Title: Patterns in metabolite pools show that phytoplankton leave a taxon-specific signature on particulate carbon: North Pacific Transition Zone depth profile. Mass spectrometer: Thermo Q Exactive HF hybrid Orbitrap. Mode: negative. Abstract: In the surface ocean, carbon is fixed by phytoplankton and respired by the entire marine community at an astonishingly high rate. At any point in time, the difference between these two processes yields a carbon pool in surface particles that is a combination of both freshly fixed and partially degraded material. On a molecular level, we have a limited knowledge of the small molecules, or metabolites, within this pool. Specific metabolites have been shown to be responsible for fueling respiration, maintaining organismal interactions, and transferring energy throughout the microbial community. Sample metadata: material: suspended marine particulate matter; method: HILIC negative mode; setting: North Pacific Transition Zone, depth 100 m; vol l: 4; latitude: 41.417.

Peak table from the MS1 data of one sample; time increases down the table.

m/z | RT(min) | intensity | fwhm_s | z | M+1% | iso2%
187.061 | 7.15 | 9.9e4 | 7 | - | - | -
61.036 | 7.17 | 3.4e5 | 38 | - | - | -
64.000 | 7.17 | 1.8e5 | 14 | - | - | -
171.139 | 7.17 | 1.5e5 | 13 | - | - | -
154.087 | 7.17 | 8.5e4 | 8 | - | - | -
213.073 | 7.18 | 1.2e5 | 5 | - | - | -
135.029 | 7.20 | 1.2e5 | 8 | - | - | -
127.896 | 7.21 | 1.1e5 | 20 | - | - | -
80.011 | 7.21 | 1.1e5 | 6 | - | - | -
107.035 | 7.23 | 4.1e5 | 10 | - | - | -
171.066 | 7.23 | 1.8e5 | 7 | - | - | -
61.009 | 7.24 | 1.6e5 | 12 | - | - | -
421.170 | 7.24 | 1.6e5 | 23 | - | - | -
346.873 | 7.26 | 2.5e5 | 73 | - | - | -
138.019 | 7.26 | 1.5e5 | 31 | - | - | -
169.098 | 7.27 | 3.4e5 | 90 | - | - | -
129.055 | 7.27 | 1.1e5 | 12 | - | - | -
256.086 | 7.29 | 2.4e5 | 27 | - | - | -
164.035 | 7.29 | 1.2e5 | 21 | - | - | -
227.564 | 7.32 | 1.8e5 | 21 | - | - | -
213.073 | 7.32 | 1.3e5 | 17 | - | - | -
338.910 | 7.36 | 1.4e5 | 13 | - | - | -
214.833 | 7.38 | 3.2e5 | 45 | - | - | -
72.992 | 7.38 | 1.5e5 | 17 | - | - | -
128.034 | 7.38 | 1.1e5 | 8 | - | - | -
100.039 | 7.38 | 1.1e5 | 9 | - | - | -
116.071 | 7.39 | 1.6e5 | 17 | - | - | -
216.830 | 7.39 | 1.5e5 | 29 | - | - | -
205.832 | 7.39 | 1.1e5 | 13 | - | - | -
130.087 | 7.42 | 9.9e4 | 5 | - | - | -
132.056 | 7.45 | 4.0e5 | 5 | - | - | -
124.051 | 7.45 | 3.1e5 | 15 | - | - | -
82.029 | 7.45 | 2.6e5 | 6 | - | - | -
61.005 | 7.45 | 1.9e5 | 29 | - | - | -
86.024 | 7.45 | 1.8e5 | 18 | - | - | -
92.024 | 7.45 | 1.7e5 | 6 | - | - | -
99.019 | 7.45 | 1.6e5 | 6 | - | - | -
130.040 | 7.45 | 1.5e5 | 13 | - | - | -
136.051 | 7.45 | 1.5e5 | 11 | - | - | -
111.019 | 7.45 | 1.1e5 | 5 | - | - | -
187.061 | 7.45 | 9.1e4 | 13 | - | - | -
82.040 | 7.47 | 2.9e5 | 8 | - | - | -
145.051 | 7.47 | 2.7e5 | 7 | - | - | -
173.045 | 7.47 | 1.8e5 | 16 | - | - | -
148.051 | 7.47 | 1.8e5 | 13 | - | - | -
134.035 | 7.47 | 1.4e5 | 18 | - | - | -
105.045 | 7.47 | 1.2e5 | 9 | - | - | -
171.067 | 7.47 | 1.1e5 | 8 | - | - | -
184.062 | 7.47 | 8.8e4 | 7 | - | - | -
178.072 | 7.48 | 3.4e5 | 17 | - | - | -
60.973 | 7.48 | 1.8e5 | 8 | - | - | -
81.045 | 7.48 | 1.5e5 | 15 | - | - | -
157.015 | 7.48 | 1.0e5 | 8 | - | - | -
212.835 | 7.52 | 4.2e5 | 25 | - | - | -
560.877 | 7.52 | 4.0e5 | 5 | - | - | -
130.930 | 7.52 | 2.1e5 | 6 | - | - | -
562.875 | 7.52 | 1.4e5 | 21 | - | - | -
227.568 | 7.53 | 2.2e5 | 20 | - | - | -
91.039 | 7.53 | 1.7e5 | 67 | - | - | -
284.268 | 7.53 | 1.3e5 | 13 | - | - | -
102.055 | 7.53 | 1.1e5 | 7 | - | - | -
61.018 | 7.56 | 3.1e5 | 13 | - | - | -
61.010 | 7.56 | 1.3e5 | 15 | - | - | -
96.976 | 7.56 | 1.1e5 | 17 | - | - | -
61.009 | 7.58 | 2.0e5 | 21 | - | - | -
135.029 | 7.58 | 1.5e5 | 23 | - | - | -
421.169 | 7.58 | 1.0e5 | 7 | - | - | -
160.911 | 7.59 | 9.7e4 | 9 | - | - | -
151.062 | 7.61 | 2.8e5 | 16 | - | - | -
80.011 | 7.61 | 1.7e5 | 43 | - | - | -
60.957 | 7.64 | 3.9e5 | 35 | - | - | -
137.940 | 7.64 | 1.3e5 | 18 | - | - | -
64.000 | 7.65 | 1.4e5 | 9 | - | - | -
61.027 | 7.67 | 4.0e5 | 22 | - | - | -
60.979 | 7.67 | 2.2e5 | 23 | - | - | -
171.139 | 7.67 | 1.6e5 | 42 | - | - | -
127.896 | 7.71 | 1.6e5 | 20 | - | - | -
79.956 | 7.71 | 1.4e5 | 11 | - | - | -
140.071 | 7.73 | 1.4e5 | 28 | - | - | -
227.565 | 7.74 | 2.3e5 | 18 | - | - | -
95.979 | 7.74 | 1.9e5 | 138 | - | - | -
417.839 | 7.74 | 1.2e5 | 7 | - | - | -
173.045 | 7.76 | 1.3e5 | 8 | - | - | -
125.035 | 7.76 | 7.5e4 | 12 | - | - | -
381.204 | 7.78 | 1.6e5 | 16 | - | - | -
170.996 | 7.79 | 3.6e5 | 128 | - | - | -
196.867 | 7.79 | 2.5e5 | 36 | - | - | -
129.091 | 7.79 | 1.9e5 | 15 | - | - | -
60.957 | 7.81 | 3.9e5 | 55 | - | - | -
61.037 | 7.81 | 1.8e5 | 13 | - | - | -
213.073 | 7.81 | 1.3e5 | 6 | - | - | -
157.050 | 7.81 | 1.3e5 | 8 | - | - | -
328.906 | 7.84 | 1.6e5 | 30 | - | - | -
377.143 | 7.85 | 3.4e5 | 141 | - | - | -
88.003 | 7.85 | 1.1e5 | 5 | - | - | -
129.055 | 7.85 | 9.5e4 | 9 | - | - | -
145.051 | 7.87 | 4.3e5 | 6 | - | - | -
82.029 | 7.87 | 2.4e5 | 13 | - | - | -
86.024 | 7.87 | 2.1e5 | 19 | - | - | -
123.055 | 7.87 | 1.9e5 | 17 | - | - | -
61.011 | 7.87 | 1.4e5 | 9 | - | - | -
121.051 | 7.87 | 1.2e5 | 7 | - | - | -
132.056 | 7.88 | 4.3e5 | 5 | - | - | -
91.029 | 7.88 | 4.0e5 | 7 | - | - | -
61.027 | 7.88 | 3.6e5 | 39 | - | - | -
82.040 | 7.88 | 3.6e5 | 8 | - | - | -
120.056 | 7.88 | 2.1e5 | 10 | - | - | -
98.024 | 7.88 | 1.6e5 | 23 | - | - | -
150.067 | 7.88 | 1.6e5 | 4 | - | - | -
171.067 | 7.88 | 1.5e5 | 7 | - | - | -
137.940 | 7.88 | 1.2e5 | 11 | - | - | -
61.009 | 7.91 | 2.1e5 | 26 | - | - | -
216.830 | 7.94 | 1.5e5 | 16 | - | - | -
140.071 | 7.96 | 1.1e5 | 13 | - | - | -
107.933 | 7.97 | 2.3e5 | 53 | - | - | -
272.019 | 7.99 | 1.3e5 | 15 | - | - | -
104.042 | 7.99 | 8.2e4 | 5 | - | - | -
61.005 | 8.02 | 2.2e5 | 9 | - | - | -
135.029 | 8.02 | 1.7e5 | 14 | - | - | -
312.012 | 8.02 | 9.2e4 | 9 | - | - | -
194.868 | 8.03 | 3.0e5 | 62 | - | - | -
60.974 | 8.03 | 2.2e5 | 16 | - | - | -
89.023 | 8.03 | 1.4e5 | 14 | - | - | -
64.000 | 8.03 | 1.3e5 | 10 | - | - | -
138.019 | 8.03 | 1.2e5 | 11 | - | - | -
338.910 | 8.05 | 1.2e5 | 13 | - | - | -
143.034 | 8.05 | 1.0e5 | 5 | - | - | -
157.050 | 8.06 | 1.9e5 | 15 | - | - | -
205.832 | 8.06 | 1.4e5 | 14 | - | - | -
129.055 | 8.06 | 1.1e5 | 10 | - | - | -
203.834 | 8.06 | 1.1e5 | 6 | - | - | -
199.170 | 8.06 | 1.1e5 | 9 | - | - | -
129.091 | 8.08 | 1.4e5 | 5 | - | - | -
328.906 | 8.09 | 1.6e5 | 30 | - | - | -
421.170 | 8.09 | 9.8e4 | 6 | - | - | -
100.960 | 8.12 | 1.5e5 | 56 | - | - | -
96.976 | 8.12 | 1.1e5 | 12 | - | - | -
164.035 | 8.14 | 1.6e5 | 26 | - | - | -
60.948 | 8.15 | 4.6e5 | 56 | - | - | -
61.036 | 8.15 | 3.6e5 | 16 | - | - | -
157.015 | 8.15 | 1.8e5 | 43 | - | - | -
79.956 | 8.15 | 1.2e5 | 14 | - | - | -
203.834 | 8.15 | 1.0e5 | 16 | - | - | -
151.039 | 8.15 | 9.7e4 | 6 | - | - | -
64.000 | 8.17 | 1.5e5 | 6 | - | - | -
187.061 | 8.18 | 9.9e4 | 6 | - | - | -
165.040 | 8.23 | 1.1e5 | 6 | - | - | -
61.018 | 8.24 | 4.6e5 | 27 | - | - | -
227.565 | 8.24 | 2.3e5 | 25 | - | - | -
216.830 | 8.24 | 1.3e5 | 16 | - | - | -
76.969 | 8.27 | 2.3e5 | 93 | - | - | -
214.081 | 8.27 | 9.0e4 | 13 | - | - | -
125.899 | 8.29 | 3.5e5 | 22 | - | - | -
348.870 | 8.29 | 2.4e5 | 23 | - | - | -
355.099 | 8.29 | 2.0e5 | 64 | - | - | -
213.073 | 8.29 | 1.1e5 | 12 | - | - | -
560.877 | 8.30 | 2.7e5 | 6 | - | - | -
89.023 | 8.30 | 1.9e5 | 69 | - | - | -
135.029 | 8.30 | 1.6e5 | 24 | - | - | -
421.169 | 8.30 | 1.1e5 | 22 | - | - | -
187.061 | 8.30 | 9.4e4 | 15 | - | - | -
80.011 | 8.32 | 1.5e5 | 8 | - | - | -
129.055 | 8.33 | 1.3e5 | 12 | - | - | -
60.957 | 8.35 | 2.8e5 | 11 | - | - | -
138.019 | 8.35 | 1.4e5 | 22 | - | - | -
205.832 | 8.37 | 1.3e5 | 15 | - | - | -
226.055 | 8.38 | 1.3e5 | 10 | - | - | -
165.040 | 8.38 | 1.2e5 | 9 | - | - | -
88.003 | 8.38 | 1.0e5 | 15 | - | - | -
61.003 | 8.40 | 4.6e5 | 6 | - | - | -
120.056 | 8.40 | 2.1e5 | 7 | - | - | -
123.055 | 8.40 | 1.8e5 | 28 | - | - | -
148.051 | 8.40 | 1.8e5 | 15 | - | - | -
157.051 | 8.40 | 1.7e5 | 26 | - | - | -
82.040 | 8.40 | 1.6e5 | 7 | - | - | -
150.067 | 8.40 | 1.5e5 | 13 | - | - | -
381.204 | 8.40 | 1.3e5 | 22 | - | - | -
140.071 | 8.41 | 1.6e5 | 27 | - | - | -
173.045 | 8.41 | 1.5e5 | 20 | - | - | -
79.956 | 8.41 | 1.0e5 | 13 | - | - | -
158.008 | 8.41 | 9.4e4 | 4 | - | - | -
61.009 | 8.43 | 1.8e5 | 13 | - | - | -
72.992 | 8.44 | 1.4e5 | 14 | - | - | -
562.875 | 8.44 | 1.1e5 | 12 | - | - | -
172.957 | 8.46 | 1.4e5 | 23 | - | - | -
124.051 | 8.47 | 1.8e5 | 26 | - | - | -
143.034 | 8.47 | 1.2e5 | 14 | - | - | -
60.975 | 8.49 | 2.4e5 | 13 | - | - | -
268.740 | 8.49 | 2.0e5 | 11 | - | - | -
61.010 | 8.49 | 1.8e5 | 26 | - | - | -
226.055 | 8.49 | 8.6e4 | 7 | - | - | -
145.051 | 8.50 | 3.7e5 | 7 | - | - | -
68.013 | 8.50 | 2.7e5 | 7 | - | - | -
92.024 | 8.50 | 2.5e5 | 21 | - | - | -
82.040 | 8.50 | 2.4e5 | 6 | - | - | -
82.029 | 8.50 | 2.4e5 | 16 | - | - | -
81.045 | 8.50 | 1.7e5 | 15 | - | - | -
99.019 | 8.50 | 1.3e5 | 7 | - | - | -
110.035 | 8.50 | 1.2e5 | 14 | - | - | -
272.019 | 8.50 | 1.1e5 | 10 | - | - | -
95.024 | 8.50 | 1.0e5 | 8 | - | - | -
61.004 | 8.55 | 2.1e5 | 6 | - | - | -
256.785 | 8.56 | 2.9e5 | 8 | - | - | -
103.998 | 8.56 | 1.7e5 | 92 | - | - | -
61.027 | 8.58 | 3.9e5 | 39 | - | - | -
100.039 | 8.59 | 9.1e4 | 8 | - | - | -
260.781 | 8.61 | 3.6e5 | 13 | - | - | -
61.998 | 8.61 | 2.3e5 | 5 | - | - | -
254.882 | 8.61 | 8.1e4 | 5 | - | - | -
227.568 | 8.62 | 2.0e5 | 17 | - | - | -
118.040 | 8.62 | 1.8e5 | 5 | - | - | -
134.035 | 8.62 | 1.6e5 | 5 | - | - | -
148.051 | 8.62 | 1.5e5 | 5 | - | - | -
307.678 | 8.64 | 3.0e5 | 21 | - | - | -
221.896 | 8.65 | 3.0e5 | 16 | - | - | -
178.844 | 8.67 | 3.5e5 | 43 | - | - | -
227.564 | 8.67 | 2.6e5 | 34 | - | - | -
313.696 | 8.67 | 2.1e5 | 12 | - | - | -
394.818 | 8.68 | 3.3e5 | 17 | - | - | -
311.698 | 8.68 | 2.2e5 | 14 | - | - | -
158.844 | 8.70 | 3.4e5 | 40 | - | - | -
219.898 | 8.70 | 1.6e5 | 18 | - | - | -
266.741 | 8.70 | 1.5e5 | 18 | - | - | -
290.007 | 8.71 | 4.8e5 | 53 | - | - | -
223.894 | 8.74 | 1.7e5 | 12 | - | - | -
82.040 | 8.74 | 1.6e5 | 15 | - | - | -
102.055 | 8.76 | 1.1e5 | 5 | - | - | -
92.024 | 8.77 | 1.3e5 | 6 | - | - | -
171.067 | 8.79 | 1.4e5 | 14 | - | - | -
213.073 | 8.79 | 1.2e5 | 18 | - | - | -
120.056 | 8.81 | 1.6e5 | 13 | - | - | -
169.098 | 8.84 | 1.2e5 | 9 | - | - | -
129.091 | 8.87 | 1.6e5 | 72 | - | - | -
60.975 | 8.88 | 3.0e5 | 15 | - | - | -
128.034 | 8.88 | 2.8e5 | 16 | - | - | -
179.867 | 8.88 | 2.1e5 | 33 | - | - | -
175.871 | 8.88 | 1.9e5 | 26 | - | - | -
141.922 | 8.90 | 2.6e5 | 24 | - | - | -
144.921 | 8.90 | 1.5e5 | 9 | - | - | -
80.929 | 8.91 | 2.2e5 | 23 | - | - | -
78.931 | 8.91 | 1.8e5 | 21 | - | - | -
276.821 | 8.91 | 1.7e5 | 5 | - | - | -
157.051 | 8.93 | 1.3e5 | 7 | - | - | -
123.055 | 8.93 | 1.2e5 | 18 | - | - | -
80.902 | 8.94 | 1.7e5 | 28 | - | - | -
91.029 | 8.97 | 3.6e5 | 12 | - | - | -
61.004 | 8.97 | 2.0e5 | 9 | - | - | -
80.729 | 8.97 | 1.2e5 | 18 | - | - | -
101.035 | 8.99 | 1.8e5 | 38 | - | - | -
132.056 | 9.00 | 3.7e5 | 9 | - | - | -
145.051 | 9.00 | 3.2e5 | 7 | - | - | -
126.921 | 9.00 | 1.1e5 | 10 | - | - | -
177.869 | 9.02 | 3.2e5 | 28 | - | - | -
256.087 | 9.03 | 3.2e5 | 54 | - | - | -
112.985 | 9.05 | 1.4e5 | 76 | - | - | -
157.015 | 9.05 | 1.1e5 | 8 | - | - | -
274.823 | 9.05 | 1.0e5 | 9 | - | - | -
61.027 | 9.06 | 3.5e5 | 40 | - | - | -
60.974 | 9.06 | 2.4e5 | 16 | - | - | -
61.018 | 9.08 | 3.0e5 | 15 | - | - | -
61.009 | 9.08 | 1.9e5 | 13 | - | - | -
88.003 | 9.08 | 1.5e5 | 31 | - | - | -
213.073 | 9.08 | 1.3e5 | 15 | - | - | -
76.969 | 9.09 | 1.6e5 | 8 | - | - | -
144.921 | 9.14 | 1.3e5 | 11 | - | - | -
162.840 | 9.16 | 3.8e5 | 37 | - | - | -
196.065 | 9.16 | 1.0e5 | 11 | - | - | -
226.054 | 9.16 | 9.4e4 | 9 | - | - | -
227.566 | 9.19 | 2.5e5 | 38 | - | - | -
180.842 | 9.20 | 3.8e5 | 44 | - | - | -
85.028 | 9.20 | 2.0e5 | 34 | - | - | -
219.898 | 9.20 | 1.9e5 | 13 | - | - | -
61.010 | 9.20 | 1.8e5 | 11 | - | - | -
298.687 | 9.20 | 1.8e5 | 13 | - | - | -
254.883 | 9.20 | 1.7e5 | 16 | - | - | -
223.894 | 9.20 | 1.6e5 | 18 | - | - | -
81.045 | 9.20 | 1.4e5 | 9 | - | - | -
394.818 | 9.22 | 3.8e5 | 18 | - | - | -
227.563 | 9.22 | 1.9e5 | 9 | - | - | -
61.009 | 9.22 | 1.6e5 | 14 | - | - | -
266.741 | 9.22 | 1.5e5 | 26 | - | - | -
61.003 | 9.23 | 3.5e5 | 8 | - | - | -
313.697 | 9.23 | 2.8e5 | 9 | - | - | -
60.957 | 9.23 | 2.7e5 | 13 | - | - | -
311.698 | 9.23 | 2.6e5 | 13 | - | - | -
101.023 | 9.23 | 1.6e5 | 73 | - | - | -
315.695 | 9.23 | 1.1e5 | 9 | - | - | -
300.684 | 9.23 | 8.7e4 | 7 | - | - | -
292.005 | 9.25 | 4.7e5 | 53 | - | - | -
105.045 | 9.25 | 1.5e5 | 11 | - | - | -
131.035 | 9.25 | 1.4e5 | 13 | - | - | -
252.884 | 9.25 | 1.1e5 | 7 | - | - | -
163.062 | 9.25 | 1.0e5 | 11 | - | - | -
91.029 | 9.26 | 3.2e5 | 7 | - | - | -
145.051 | 9.26 | 3.0e5 | 5 | - | - | -
123.055 | 9.26 | 2.0e5 | 22 | - | - | -
60.980 | 9.26 | 1.8e5 | 32 | - | - | -
134.035 | 9.26 | 1.5e5 | 9 | - | - | -
61.036 | 9.28 | 2.9e5 | 17 | - | - | -
260.781 | 9.29 | 3.7e5 | 11 | - | - | -
60.957 | 9.29 | 3.6e5 | 53 | - | - | -
256.785 | 9.29 | 2.8e5 | 12 | - | - | -
61.998 | 9.31 | 2.2e5 | 8 | - | - | -
61.027 | 9.34 | 4.0e5 | 11 | - | - | -
268.740 | 9.34 | 1.8e5 | 21 | - | - | -
393.914 | 9.34 | 1.2e5 | 11 | - | - | -
339.905 | 9.35 | 4.3e5 | 15 | - | - | -
64.000 | 9.37 | 1.3e5 | 10 | - | - | -
171.067 | 9.37 | 1.3e5 | 4 | - | - | -
61.018 | 9.40 | 4.6e5 | 5 | - | - | -
214.833 | 9.40 | 3.5e5 | 7 | - | - | -
212.835 | 9.40 | 2.6e5 | 6 | - | - | -
206.047 | 9.40 | 1.5e5 | 9 | - | - | -
261.730 | 9.41 | 2.5e5 | 8 | - | - | -
171.139 | 9.41 | 1.5e5 | 40 | - | - | -
216.831 | 9.41 | 1.5e5 | 5 | - | - | -
257.734 | 9.43 | 4.6e5 | 8 | - | - | -
259.732 | 9.43 | 4.0e5 | 8 | - | - | -
138.019 | 9.43 | 1.4e5 | 22 | - | - | -
76.969 | 9.43 | 1.3e5 | 11 | - | - | -
135.029 | 9.43 | 1.0e5 | 7 | - | - | -
121.051 | 9.43 | 8.1e4 | 9 | - | - | -
115.076 | 9.44 | 4.7e5 | 20 | - | - | -
127.897 | 9.44 | 3.0e5 | 10 | - | - | -
223.798 | 9.44 | 2.3e5 | 10 | - | - | -
221.801 | 9.44 | 2.1e5 | 9 | - | - | -
377.143 | 9.44 | 1.5e5 | 13 | - | - | -
225.796 | 9.44 | 1.4e5 | 9 | - | - | -
180.813 | 9.46 | 4.6e5 | 14 | - | - | -
60.974 | 9.46 | 2.1e5 | 17 | - | - | -
255.736 | 9.46 | 1.7e5 | 7 | - | - | -
217.779 | 9.46 | 1.1e5 | 5 | - | - | -
91.039 | 9.46 | 9.6e4 | 12 | - | - | -
211.786 | 9.47 | 4.1e5 | 6 | - | - | -
215.781 | 9.47 | 3.7e5 | 10 | - | - | -
90.970 | 9.47 | 3.0e5 | 26 | - | - | -
61.009 | 9.47 | 1.7e5 | 15 | - | - | -
95.979 | 9.47 | 1.3e5 | 35 | - | - | -
98.024 | 9.47 | 1.1e5 | 35 | - | - | -
60.870 | 9.49 | 4.6e5 | 9 | - | - | -
249.971 | 9.49 | 9.5e4 | 35 | - | - | -
61.036 | 9.50 | 2.1e5 | 7 | - | - | -
147.029 | 9.50 | 1.3e5 | 48 | - | - | -
136.051 | 9.50 | 7.6e4 | 6 | - | - | -
350.868 | 9.52 | 1.6e5 | 9 | - | - | -
116.928 | 9.52 | 1.5e5 | 15 | - | - | -
103.998 | 9.53 | 2.1e5 | 30 | - | - | -
61.998 | 9.56 | 1.9e5 | 6 | - | - | -
115.076 | 9.58 | 3.9e5 | 25 | - | - | -
60.974 | 9.58 | 1.4e5 | 5 | - | - | -
135.029 | 9.59 | 1.2e5 | 5 | - | - | -
170.996 | 9.61 | 3.1e5 | 16 | - | - | -
140.071 | 9.61 | 2.0e5 | 20 | - | - | -
165.040 | 9.61 | 1.2e5 | 13 | - | - | -
134.894 | 9.64 | 4.7e5 | 37 | - | - | -
138.875 | 9.64 | 3.4e5 | 19 | - | - | -
165.019 | 9.64 | 2.1e5 | 30 | - | - | -
363.972 | 9.64 | 8.9e4 | 19 | - | - | -
60.870 | 9.66 | 4.7e5 | 7 | - | - | -
136.877 | 9.66 | 3.1e5 | 21 | - | - | -
134.035 | 9.66 | 2.2e5 | 13 | - | - | -
148.051 | 9.66 | 2.0e5 | 18 | - | - | -
237.125 | 9.66 | 1.9e5 | 43 | - | - | -
215.033 | 9.66 | 1.8e5 | 11 | - | - | -
120.056 | 9.66 | 1.8e5 | 13 | - | - | -
157.051 | 9.66 | 1.8e5 | 23 | - | - | -
82.040 | 9.66 | 1.8e5 | 13 | - | - | -
68.013 | 9.66 | 1.7e5 | 9 | - | - | -
159.067 | 9.66 | 1.7e5 | 10 | - | - | -
171.067 | 9.66 | 1.6e5 | 17 | - | - | -
227.563 | 9.66 | 1.6e5 | 7 | - | - | -
121.051 | 9.66 | 1.5e5 | 19 | - | - | -
150.067 | 9.66 | 1.5e5 | 7 | - | - | -
163.062 | 9.66 | 1.5e5 | 16 | - | - | -
124.051 | 9.66 | 1.5e5 | 40 | - | - | -
306.014 | 9.66 | 1.4e5 | 24 | - | - | -
86.024 | 9.66 | 1.4e5 | 18 | - | - | -
118.040 | 9.66 | 1.3e5 | 15 | - | - | -
140.872 | 9.66 | 1.1e5 | 14 | - | - | -
138.066 | 9.66 | 1.0e5 | 8 | - | - | -
213.073 | 9.66 | 1.0e5 | 23 | - | - | -
100.039 | 9.66 | 1.0e5 | 9 | - | - | -
102.055 | 9.66 | 9.8e4 | 8 | - | - | -
112.998 | 9.66 | 8.7e4 | 17 | - | - | -
92.024 | 9.67 | 2.5e5 | 17 | - | - | -
173.045 | 9.67 | 1.2e5 | 19 | - | - | -
61.004 | 9.67 | 1.1e5 | 8 | - | - | -
129.055 | 9.67 | 1.1e5 | 45 | - | - | -
81.045 | 9.67 | 1.1e5 | 15 | - | - | -
109.040 | 9.69 | 4.5e5 | 7 | - | - | -
61.027 | 9.69 | 2.0e5 | 8 | - | - | -
173.828 | 9.69 | 1.6e5 | 17 | - | - | -
110.035 | 9.69 | 1.5e5 | 11 | - | - | -
88.003 | 9.69 | 1.3e5 | 8 | - | - | -
133.051 | 9.69 | 1.2e5 | 17 | - | - | -
128.035 | 9.69 | 8.0e4 | 9 | - | - | -
82.029 | 9.70 | 1.7e5 | 22 | - | - | -
136.051 | 9.70 | 1.3e5 | 16 | - | - | -
114.895 | 9.70 | 1.1e5 | 7 | - | - | -
122.035 | 9.70 | 1.0e5 | 14 | - | - | -
